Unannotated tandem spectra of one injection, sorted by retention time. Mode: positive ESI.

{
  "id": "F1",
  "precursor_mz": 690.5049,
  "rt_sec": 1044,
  "mz": [95.086, 81.070, 71.086, 57.071, 83.086, 109.101, 69.071, 85.102, 97.102, 67.055, 121.101, 123.117, 135.117, 55.055, 93.070, 111.117, 184.073, 107.086, 137.132, 280.263, 549.487, 79.055, 149.132, 313.273, 282.278, 239.237, 551.500, 237.220, 96.089, 219.211, 311.256, 151.148, 105.070, 163.148, 99.117, 131.085],
  "RelativeIntensity": [999, 878, 869, 788, 735, 631, 619, 533, 506, 492, 354, 306, 301, 212, 192, 177, 163, 157, 149, 146, 146, 131, 101, 97, 92, 83, 76, 67, 66, 63, 52, 52, 50, 49, 48, 47]
}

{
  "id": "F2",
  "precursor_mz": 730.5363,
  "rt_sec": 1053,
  "mz": [95.086, 184.073, 81.070, 83.086, 69.071, 109.101, 97.102, 67.055, 121.101, 135.117, 55.055, 93.070, 57.071, 149.132, 107.086, 71.086, 111.117, 123.117, 85.102, 86.097, 294.278, 79.055, 589.517, 137.132, 151.148, 163.148, 111.081, 113.096, 96.089, 308.295, 99.081, 590.524, 85.065, 325.273, 97.065, 71.050],
  "RelativeIntensity": [999, 845, 756, 699, 697, 489, 485, 482, 400, 356, 243, 233, 233, 186, 178, 164, 163, 153, 135, 131, 123, 117, 95, 80, 70, 70, 68, 63, 63, 53, 52, 46, 46, 46, 45, 44]
}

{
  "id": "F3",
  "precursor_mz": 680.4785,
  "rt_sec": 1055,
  "mz": [495.265, 439.202, 496.268, 119.086, 440.206, 383.140, 551.327, 57.071, 552.330, 81.070, 95.086, 384.143, 327.077, 69.071, 93.070, 91.055, 185.128, 83.086, 109.101, 67.055, 497.269, 97.102, 121.101, 109.064, 71.086, 107.085, 133.100, 455.179, 115.086, 147.116, 79.054, 208.169, 57.034, 105.069],
  "RelativeIntensity": [999, 512, 315, 195, 142, 122, 116, 67, 41, 36, 34, 27, 23, 22, 19, 19, 18, 18, 17, 16, 16, 16, 16, 15, 14, 12, 11, 11, 11, 11, 11, 10, 10, 10]
}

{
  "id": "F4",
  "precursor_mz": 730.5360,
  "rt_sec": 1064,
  "mz": [95.086, 81.070, 69.071, 83.086, 184.073, 97.101, 109.101, 67.055, 121.101, 135.117, 93.070, 55.055, 57.071, 107.086, 71.086, 149.132, 123.117, 111.117, 85.102, 79.055, 137.132, 294.278, 589.518, 163.147, 86.097, 308.294, 151.148, 111.080, 119.086, 113.096, 265.252, 69.045, 181.086, 85.065, 96.089, 590.523],
  "RelativeIntensity": [999, 768, 748, 679, 622, 513, 467, 457, 435, 344, 246, 236, 209, 200, 175, 163, 143, 139, 118, 112, 88, 79, 78, 75, 72, 65, 56, 55, 50, 50, 50, 48, 48, 47, 46, 45]
}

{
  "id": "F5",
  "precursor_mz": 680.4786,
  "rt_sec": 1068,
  "mz": [495.264, 439.202, 496.268, 119.086, 440.205, 383.139, 551.327, 57.071, 552.330, 81.070, 95.086, 384.143, 69.070, 83.086, 93.070, 109.101, 97.101, 295.262, 327.077, 67.055, 185.128, 107.086, 497.273, 147.116, 91.054, 71.086, 109.065, 85.101, 135.116, 455.180, 105.070, 121.101, 60.045, 133.100, 123.117, 264.268],
  "RelativeIntensity": [999, 511, 339, 142, 142, 127, 113, 72, 43, 38, 35, 29, 27, 23, 22, 20, 19, 19, 18, 18, 15, 15, 15, 14, 14, 13, 13, 13, 12, 12, 12, 11, 11, 10, 10, 10]
}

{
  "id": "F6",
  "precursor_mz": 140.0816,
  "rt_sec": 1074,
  "mz": [100.076, 98.072, 140.081, 138.102, 122.071, 99.056, 98.984, 58.029, 97.076, 99.092, 56.050, 59.061, 95.061, 70.066, 58.066, 85.040, 82.066, 121.076, 83.061, 98.048, 123.055, 95.086, 138.066, 57.045, 100.051, 123.091, 81.045, 98.097, 111.092, 72.082, 96.081, 96.056, 94.066, 60.045, 72.045, 83.050],
  "RelativeIntensity": [999, 340, 306, 184, 167, 157, 97, 92, 85, 73, 61, 59, 48, 38, 37, 36, 34, 33, 29, 28, 27, 27, 27, 26, 26, 25, 25, 25, 22, 20, 20, 20, 20, 18, 17, 17]
}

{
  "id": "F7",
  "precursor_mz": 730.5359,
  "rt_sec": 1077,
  "mz": [95.086, 81.070, 69.070, 83.086, 184.073, 67.055, 109.101, 97.101, 121.101, 135.117, 55.055, 93.070, 57.071, 107.086, 123.117, 71.086, 149.132, 111.117, 85.102, 79.055, 294.278, 589.518, 137.132, 265.251, 86.097, 69.045, 163.148, 151.148, 308.293, 85.065, 97.065, 325.274, 96.089, 111.081, 99.081, 113.096],
  "RelativeIntensity": [999, 821, 682, 632, 535, 526, 504, 467, 412, 393, 248, 243, 229, 200, 189, 184, 181, 175, 152, 114, 98, 93, 89, 74, 73, 70, 68, 65, 55, 55, 55, 55, 53, 48, 46, 45]
}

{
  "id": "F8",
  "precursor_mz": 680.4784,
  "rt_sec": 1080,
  "mz": [495.264, 439.202, 496.267, 440.205, 383.139, 551.327, 119.085, 57.071, 552.330, 95.086, 81.070, 384.143, 69.070, 109.101, 497.270, 327.078, 83.086, 109.065, 67.055, 147.116, 93.070, 71.086, 60.045, 295.262, 185.128, 97.101, 79.054, 85.101],
  "RelativeIntensity": [999, 534, 326, 146, 137, 119, 68, 64, 43, 36, 29, 29, 22, 21, 19, 19, 17, 16, 16, 15, 14, 14, 14, 14, 14, 13, 11, 10]
}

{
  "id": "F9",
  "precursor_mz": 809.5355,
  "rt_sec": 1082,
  "mz": [327.140, 487.374, 345.151, 269.135, 277.104, 488.378, 328.144, 373.145, 355.134, 251.125, 791.524, 146.981, 346.155, 295.114, 792.527, 733.522, 231.135, 95.086, 715.508, 86.097, 535.287, 477.282, 81.070, 201.088, 297.131, 261.100, 221.068, 278.108, 109.101, 270.138, 734.522, 69.070, 301.089, 101.071, 67.055, 71.086],
  "RelativeIntensity": [999, 510, 383, 216, 213, 167, 132, 101, 93, 88, 76, 68, 57, 53, 49, 46, 44, 43, 40, 39, 38, 35, 34, 34, 29, 28, 27, 27, 26, 26, 24, 23, 23, 21, 21, 21]
}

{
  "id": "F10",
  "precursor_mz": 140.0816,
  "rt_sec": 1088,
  "mz": [100.076, 98.072, 140.081, 99.056, 138.102, 122.071, 58.029, 97.076, 56.050, 99.092, 95.061, 59.061, 98.984, 98.048, 70.066, 58.066, 82.066, 121.076, 138.066, 123.091, 83.061, 57.045, 85.040, 123.055, 98.096, 72.045, 96.081, 81.045, 96.056, 100.051, 111.092, 72.081, 60.045, 94.065, 69.045, 68.050],
  "RelativeIntensity": [999, 439, 373, 218, 217, 197, 151, 113, 91, 87, 72, 71, 69, 52, 47, 44, 44, 42, 42, 39, 38, 38, 35, 34, 34, 31, 31, 31, 28, 27, 25, 25, 24, 24, 23, 22]
}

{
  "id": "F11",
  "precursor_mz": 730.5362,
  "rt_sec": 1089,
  "mz": [95.086, 81.070, 69.071, 83.086, 184.073, 67.055, 109.101, 97.102, 135.117, 121.101, 55.055, 93.070, 57.071, 107.086, 71.086, 149.132, 123.117, 111.117, 85.102, 79.055, 69.045, 294.279, 137.132, 589.516, 151.148, 163.148, 86.097, 308.294, 96.089, 113.096, 97.065, 99.081, 590.521, 265.252, 111.081, 85.065],
  "RelativeIntensity": [999, 766, 703, 625, 534, 503, 483, 466, 386, 382, 240, 239, 225, 217, 200, 178, 165, 139, 136, 131, 114, 100, 81, 79, 73, 70, 68, 67, 63, 59, 56, 55, 52, 51, 50, 46]
}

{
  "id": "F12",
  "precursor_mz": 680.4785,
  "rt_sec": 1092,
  "mz": [495.264, 439.202, 496.268, 440.206, 383.139, 551.327, 57.071, 552.330, 119.085, 81.070, 95.086, 384.142, 327.076, 69.071, 497.270, 109.101, 107.086, 83.086, 185.128, 93.070],
  "RelativeIntensity": [999, 534, 334, 140, 124, 116, 58, 40, 34, 24, 23, 23, 19, 18, 17, 14, 13, 13, 11, 11]
}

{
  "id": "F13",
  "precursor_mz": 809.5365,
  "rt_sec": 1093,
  "mz": [327.141, 487.375, 345.151, 277.104, 269.135, 488.378, 328.144, 355.135, 791.526, 251.125, 373.146, 346.155, 295.114, 792.530, 733.524, 146.981, 231.135, 535.287, 201.088, 715.509, 297.130, 278.106, 477.282, 281.135, 716.514, 81.070, 86.097, 95.086, 734.522, 270.138, 459.269, 301.089, 101.071, 109.102, 553.295, 97.101],
  "RelativeIntensity": [999, 487, 390, 234, 234, 160, 151, 104, 101, 100, 97, 56, 54, 51, 50, 46, 44, 43, 42, 38, 35, 31, 31, 24, 22, 22, 21, 21, 21, 20, 20, 20, 18, 18, 18, 18]
}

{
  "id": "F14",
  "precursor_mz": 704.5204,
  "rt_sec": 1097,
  "mz": [95.086, 81.070, 83.086, 69.071, 71.086, 57.071, 109.101, 67.055, 495.264, 85.102, 97.101, 121.101, 135.117, 184.073, 123.117, 439.202, 93.070, 55.055, 107.086, 79.055, 294.278, 185.128, 563.503, 149.132, 111.117, 137.132, 97.029, 313.273, 86.097, 96.089, 151.148, 239.236, 564.503, 383.140, 325.270, 551.325],
  "RelativeIntensity": [999, 796, 630, 610, 609, 603, 536, 482, 424, 403, 398, 320, 292, 289, 230, 222, 213, 183, 168, 150, 142, 139, 135, 128, 127, 114, 110, 96, 75, 75, 69, 66, 63, 59, 58, 56]
}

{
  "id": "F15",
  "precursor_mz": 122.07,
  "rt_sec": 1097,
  "mz": [82.053, 122.071, 81.045, 104.071, 83.061, 95.061, 56.050, 120.056, 105.070, 54.035],
  "RelativeIntensity": [999, 160, 41, 37, 36, 25, 19, 14, 13, 10]
}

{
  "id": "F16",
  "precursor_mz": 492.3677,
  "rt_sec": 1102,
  "mz": [418.367, 419.370, 428.351, 446.361, 464.372, 104.107, 429.355, 320.330, 447.363, 196.133, 465.375, 95.086, 81.070, 492.369, 57.071, 400.357, 69.071, 338.341, 178.122, 474.356, 83.086, 150.127, 105.070, 109.101, 96.995, 107.086, 93.070, 420.372, 85.077, 97.102, 67.055, 459.344, 378.338, 85.065, 401.359, 475.358],
  "RelativeIntensity": [999, 332, 170, 127, 126, 74, 61, 52, 48, 44, 39, 38, 35, 34, 32, 32, 29, 28, 28, 27, 22, 21, 20, 20, 20, 19, 19, 18, 18, 17, 16, 15, 14, 14, 13, 13]
}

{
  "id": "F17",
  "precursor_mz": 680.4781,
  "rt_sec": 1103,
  "mz": [495.264, 439.202, 496.268, 440.205, 551.327, 383.139, 57.071, 552.330, 384.143, 81.070, 95.086, 497.270, 327.077, 119.085, 109.101, 69.070, 83.086, 97.101, 185.128, 295.262],
  "RelativeIntensity": [999, 496, 320, 136, 129, 129, 61, 58, 30, 25, 20, 18, 17, 17, 14, 13, 13, 13, 12, 11]
}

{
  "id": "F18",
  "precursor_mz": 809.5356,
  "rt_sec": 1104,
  "mz": [327.140, 487.375, 345.151, 277.104, 269.135, 488.378, 328.144, 355.135, 373.146, 791.526, 251.124, 733.521, 346.154, 231.135, 477.283, 295.115, 297.130, 792.532, 201.088, 146.981, 535.289, 734.525, 278.106, 715.508, 281.135, 270.138, 459.270, 809.533, 301.089, 133.101, 356.137, 716.507, 95.086, 159.116],
  "RelativeIntensity": [999, 515, 400, 247, 246, 161, 137, 118, 93, 93, 89, 57, 53, 52, 45, 45, 38, 36, 35, 34, 33, 32, 31, 31, 28, 28, 24, 23, 23, 20, 19, 19, 17, 15]
}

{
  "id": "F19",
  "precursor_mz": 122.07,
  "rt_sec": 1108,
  "mz": [82.053, 122.072, 81.045, 83.061, 104.071, 95.061, 56.050, 105.070, 120.056, 54.035],
  "RelativeIntensity": [999, 153, 41, 34, 28, 25, 15, 11, 11, 11]
}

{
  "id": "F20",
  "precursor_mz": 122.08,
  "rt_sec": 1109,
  "mz": [82.053, 81.045, 95.061, 83.061, 104.071, 122.081, 56.050, 54.035, 68.050, 120.056],
  "RelativeIntensity": [999, 62, 35, 33, 31, 31, 19, 15, 15, 11]
}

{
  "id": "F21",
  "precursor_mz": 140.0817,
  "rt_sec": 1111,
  "mz": [100.076, 98.072, 140.081, 99.056, 122.071, 138.102, 58.029, 97.076, 56.050, 95.061, 98.048, 59.061, 99.092, 70.066, 58.066, 82.066, 83.061, 81.045, 98.985, 57.045, 123.091, 72.045, 121.076, 98.097, 138.066, 85.040, 111.092, 100.051, 123.056, 69.045, 94.066, 72.081, 96.081, 96.056, 71.061, 68.050],
  "RelativeIntensity": [999, 718, 629, 384, 339, 316, 264, 179, 118, 108, 98, 95, 95, 75, 72, 58, 57, 54, 53, 53, 52, 52, 50, 46, 44, 42, 41, 41, 39, 38, 38, 36, 36, 35, 35, 31]
}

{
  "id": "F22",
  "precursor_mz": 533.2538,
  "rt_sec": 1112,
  "mz": [515.243, 516.246, 533.253, 500.219, 73.029, 505.261, 501.224, 487.254, 517.252, 486.200, 471.253, 506.264, 518.229, 404.349, 104.107, 85.029, 450.357, 89.060, 499.212, 95.086, 57.071, 488.251, 105.070, 485.195, 488.412, 459.252, 472.254, 514.233],
  "RelativeIntensity": [999, 424, 185, 115, 86, 83, 51, 36, 34, 33, 32, 31, 29, 27, 24, 22, 20, 18, 15, 14, 14, 13, 13, 13, 12, 12, 12, 11]
}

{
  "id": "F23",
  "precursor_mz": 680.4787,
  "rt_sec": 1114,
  "mz": [495.265, 439.202, 496.268, 440.205, 383.140, 551.328, 57.071, 552.331, 384.143, 95.086, 327.075, 497.273, 81.070, 69.071, 83.086, 109.102, 67.055, 119.086],
  "RelativeIntensity": [999, 539, 343, 153, 124, 122, 65, 49, 31, 19, 19, 18, 15, 13, 11, 11, 10, 10]
}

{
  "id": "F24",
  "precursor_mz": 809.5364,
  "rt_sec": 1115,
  "mz": [327.141, 487.375, 345.151, 269.135, 277.104, 488.377, 328.144, 373.146, 355.136, 251.125, 791.525, 346.154, 295.115, 231.136, 792.529, 733.521, 297.129, 535.287, 715.511, 201.089, 477.283, 270.139, 146.981, 301.089, 278.107, 459.270, 734.521, 95.086, 716.513, 553.296, 81.070, 101.071, 809.527, 536.287, 86.097, 133.101],
  "RelativeIntensity": [999, 518, 454, 268, 252, 166, 148, 109, 92, 92, 89, 60, 59, 56, 52, 51, 43, 42, 39, 38, 35, 34, 29, 29, 25, 23, 23, 22, 21, 19, 18, 16, 16, 15, 10, 10]
}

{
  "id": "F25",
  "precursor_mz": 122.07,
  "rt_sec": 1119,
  "mz": [82.053, 122.071, 81.045, 83.061, 95.061, 104.071, 56.050, 105.070, 54.035],
  "RelativeIntensity": [999, 141, 42, 31, 27, 26, 17, 12, 11]
}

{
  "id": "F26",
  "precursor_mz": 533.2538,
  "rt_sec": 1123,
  "mz": [515.243, 516.246, 533.253, 500.219, 505.261, 501.223, 73.029, 471.252, 487.255, 517.250, 486.201, 518.228, 506.264, 488.255, 477.262, 499.213, 473.233, 456.231, 89.060, 519.233, 489.264, 485.198, 459.250, 514.233],
  "RelativeIntensity": [999, 414, 152, 114, 75, 57, 35, 34, 34, 34, 28, 25, 23, 22, 15, 14, 14, 14, 13, 13, 12, 12, 11, 11]
}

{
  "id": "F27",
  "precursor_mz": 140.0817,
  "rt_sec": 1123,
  "mz": [100.076, 98.072, 140.082, 99.056, 122.071, 58.029, 138.102, 97.076, 56.050, 95.061, 98.048, 99.092, 59.061, 83.061, 58.066, 81.045, 70.066, 72.045, 82.066, 121.076, 123.092, 57.045, 96.056, 71.061, 111.092, 98.097, 98.984, 96.081, 100.051, 138.066, 101.071, 85.040, 68.050, 69.045, 112.087, 85.076],
  "RelativeIntensity": [999, 905, 748, 474, 435, 428, 373, 235, 162, 158, 154, 125, 119, 91, 89, 82, 80, 78, 77, 75, 73, 69, 62, 56, 54, 53, 53, 53, 51, 45, 43, 43, 41, 41, 38, 37]
}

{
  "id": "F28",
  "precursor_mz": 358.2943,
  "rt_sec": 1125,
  "mz": [99.081, 71.086, 105.070, 122.097, 95.086, 81.070, 69.071, 83.086, 109.101, 225.184, 97.102, 305.246, 73.029, 67.055, 57.071, 100.084, 243.195, 72.089, 189.163, 123.117, 93.070, 89.060, 121.101, 107.086, 55.055, 133.101, 135.116, 106.074, 149.132, 85.102, 71.050, 119.086, 111.117, 148.076, 85.011, 79.055],
  "RelativeIntensity": [999, 893, 488, 253, 148, 106, 105, 103, 98, 94, 86, 83, 73, 72, 66, 65, 58, 52, 46, 44, 44, 43, 42, 42, 39, 36, 35, 35, 32, 31, 30, 26, 26, 26, 25, 25]
}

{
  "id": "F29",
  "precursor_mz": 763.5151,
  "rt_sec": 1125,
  "mz": [101.071, 59.061, 60.045, 102.074, 185.128, 184.073, 81.070, 495.263, 167.143, 95.086, 167.979],
  "RelativeIntensity": [999, 432, 108, 38, 21, 18, 14, 12, 12, 12, 11]
}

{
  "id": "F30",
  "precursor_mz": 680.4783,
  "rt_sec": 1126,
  "mz": [495.265, 439.202, 496.268, 440.206, 383.139, 551.327, 57.071, 552.331, 384.142, 327.077, 95.086, 497.270, 185.128, 81.070],
  "RelativeIntensity": [999, 504, 312, 142, 133, 129, 55, 49, 28, 20, 15, 14, 11, 11]
}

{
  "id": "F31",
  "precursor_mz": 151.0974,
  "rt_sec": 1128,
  "mz": [110.071, 151.097, 111.079, 109.076, 89.060, 124.087, 149.081, 67.030, 68.050, 69.045, 111.091, 83.061, 122.071, 134.071, 110.084, 112.087, 70.066, 97.010, 88.005, 108.069, 95.061, 107.060, 108.056, 111.055, 87.004, 111.068, 81.045, 82.066, 97.076, 123.092, 133.076, 85.076, 84.056, 93.045, 135.091, 136.087],
  "RelativeIntensity": [999, 992, 698, 587, 527, 364, 362, 347, 271, 236, 220, 205, 192, 182, 168, 150, 147, 147, 144, 136, 113, 112, 105, 105, 99, 98, 95, 94, 94, 88, 85, 77, 76, 74, 69, 66]
}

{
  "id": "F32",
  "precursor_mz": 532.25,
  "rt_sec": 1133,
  "mz": [515.243, 516.246, 505.260, 500.219, 518.230, 487.251, 489.271, 514.236],
  "RelativeIntensity": [999, 120, 57, 31, 19, 13, 12, 11]
}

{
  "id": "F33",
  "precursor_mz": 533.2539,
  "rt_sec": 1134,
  "mz": [515.243, 516.246, 533.253, 500.219, 505.260, 501.222, 487.253, 517.250, 486.201, 471.253, 506.264, 518.231, 489.268, 477.263, 488.250, 476.257, 472.253, 499.210, 456.229],
  "RelativeIntensity": [999, 411, 147, 120, 73, 42, 39, 37, 34, 32, 27, 25, 20, 15, 13, 12, 11, 10, 10]
}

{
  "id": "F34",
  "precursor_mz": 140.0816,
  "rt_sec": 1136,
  "mz": [98.072, 100.076, 140.081, 99.056, 122.071, 58.029, 138.102, 97.076, 95.061, 56.050, 59.061, 98.048, 99.092, 81.045, 58.066, 82.066, 83.061, 121.076, 70.066, 98.984, 96.056, 71.061, 123.091, 85.040, 100.051, 57.046, 72.045, 123.055, 111.092, 138.066, 74.097, 68.050, 98.097, 112.087, 101.071, 96.081],
  "RelativeIntensity": [999, 896, 758, 501, 496, 407, 394, 233, 177, 173, 169, 167, 125, 83, 80, 74, 72, 72, 69, 68, 68, 66, 66, 65, 65, 62, 60, 59, 58, 53, 50, 49, 48, 44, 44, 43]
}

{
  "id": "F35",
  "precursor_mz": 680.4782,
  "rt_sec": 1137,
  "mz": [495.264, 439.202, 496.268, 440.205, 383.139, 551.327, 57.071, 552.329, 384.142, 327.075, 497.273, 95.086, 81.070, 69.070, 119.085, 109.101, 83.085, 295.264],
  "RelativeIntensity": [999, 531, 315, 130, 125, 114, 61, 44, 29, 23, 22, 20, 18, 14, 14, 13, 11, 10]
}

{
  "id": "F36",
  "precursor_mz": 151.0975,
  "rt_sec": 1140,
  "mz": [151.098, 110.072, 111.079, 109.076, 89.060, 124.087, 149.081, 67.030, 68.050, 69.045, 134.071, 122.071, 111.091, 83.061, 110.084, 70.066, 112.088, 108.069, 88.005, 95.061, 111.055, 82.065, 97.010, 107.061, 108.056, 81.045, 111.067, 97.076, 56.050, 133.076, 123.092, 149.071, 85.076, 149.023, 93.045, 84.056],
  "RelativeIntensity": [999, 913, 624, 545, 413, 345, 326, 292, 272, 219, 211, 192, 184, 174, 172, 129, 122, 120, 115, 105, 102, 101, 94, 88, 87, 86, 82, 82, 76, 73, 70, 68, 65, 65, 62, 61]
}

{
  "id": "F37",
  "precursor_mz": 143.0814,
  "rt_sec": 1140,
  "mz": [101.071, 85.040, 59.061, 121.966, 100.076, 60.045, 84.045, 143.081, 100.087, 102.075, 100.051, 58.066, 102.067, 83.061, 56.050, 97.076, 99.092, 141.102, 84.081, 99.055, 70.066, 103.050, 98.072, 125.107, 72.081, 125.071, 85.076, 86.061, 111.079, 103.956, 95.061, 96.056, 98.060],
  "RelativeIntensity": [999, 363, 322, 192, 153, 121, 78, 74, 59, 44, 44, 41, 39, 30, 26, 25, 24, 23, 21, 21, 18, 18, 17, 16, 15, 15, 15, 14, 12, 12, 11, 10, 10]
}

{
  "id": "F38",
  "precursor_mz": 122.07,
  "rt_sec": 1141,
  "mz": [82.053, 122.071, 81.045, 83.061, 104.071, 95.061, 56.050, 54.035, 105.070, 68.050],
  "RelativeIntensity": [999, 199, 54, 40, 35, 33, 24, 12, 12, 10]
}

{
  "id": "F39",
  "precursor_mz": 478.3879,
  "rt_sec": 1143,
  "mz": [106.050, 60.045, 88.040, 104.107, 81.070, 95.086, 67.055, 93.070, 109.101, 461.428, 121.101, 423.375, 57.071, 107.086, 59.061, 69.070, 135.117, 83.086, 89.060, 79.055, 70.066, 71.086, 107.054, 97.101, 86.097, 105.070, 123.117, 380.352, 149.132, 96.996, 85.102, 133.101, 184.073, 55.055, 69.045, 131.085],
  "RelativeIntensity": [999, 477, 173, 138, 111, 109, 75, 64, 63, 62, 60, 59, 51, 51, 50, 48, 47, 45, 45, 37, 35, 32, 31, 31, 31, 29, 29, 28, 26, 25, 23, 23, 23, 23, 21, 20]
}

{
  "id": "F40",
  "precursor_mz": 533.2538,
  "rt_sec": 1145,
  "mz": [515.243, 516.246, 533.255, 500.219, 505.260, 501.224, 487.252, 517.255, 471.251, 518.226, 486.199, 73.029, 506.261, 472.257],
  "RelativeIntensity": [999, 391, 145, 110, 67, 52, 37, 37, 35, 28, 27, 26, 21, 17]
}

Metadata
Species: Nostoc punctiforme
Mass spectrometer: Q Exactive
Preparation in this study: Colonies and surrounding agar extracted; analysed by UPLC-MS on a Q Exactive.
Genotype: wild type
Strain: ATCC 29133 (PCC 73102)
Extract: colony and surrounding agar
Medium: BG11 agar (with nitrogen)
Data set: Nostoc punctiforme ATCC 29133
